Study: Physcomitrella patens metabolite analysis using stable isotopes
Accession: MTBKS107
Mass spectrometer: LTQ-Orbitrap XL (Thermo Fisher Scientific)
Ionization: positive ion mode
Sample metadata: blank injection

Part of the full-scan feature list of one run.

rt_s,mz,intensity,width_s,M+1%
1802,184.112,2.7e3,26,-
1804,228.986,5.7e3,15,-
1804,127.506,4.0e3,67,-
1804,467.134,3.4e3,23,-
1807,113.017,4.7e3,31,-
1807,242.035,4.4e3,26,-
1809,112.018,3.6e4,26,-
1809,303.884,3.4e4,13,-
1809,216.196,3.1e4,10,-
1809,184.986,2.7e4,15,-
1809,149.956,2.6e4,10,-
1809,184.961,2.1e4,31,-
1809,201.008,1.9e4,26,-
1809,170.469,1.7e4,10,-
1809,258.887,1.5e4,13,-
1809,156.966,1.2e4,26,-
1809,176.972,1.1e4,33,-
1809,169.977,9.9e3,33,-
1809,236.939,9.3e3,28,-
1809,100.510,7.9e3,23,-
1809,259.050,7.4e3,26,-
1809,187.957,6.6e3,31,-
1809,245.993,5.7e3,28,-
1809,111.522,5.7e3,36,-
1809,197.992,5.5e3,28,-
1809,494.812,4.9e3,10,-
1809,306.892,4.3e3,13,-
1809,109.522,3.8e3,73,-
1809,304.892,3.7e3,223,-
1809,145.930,3.6e3,59,-
1809,289.043,3.0e3,10,-
1809,107.506,3.0e3,31,-
1809,354.249,2.9e3,67,-
1812,186.950,3.0e3,23,-
1812,149.045,2.9e3,91,-
1814,159.962,3.3e3,46,-
1817,641.202,1.3e4,49,37
1817,139.988,3.7e3,36,-
1817,528.257,3.6e3,13,-
1820,387.220,4.5e3,206,-
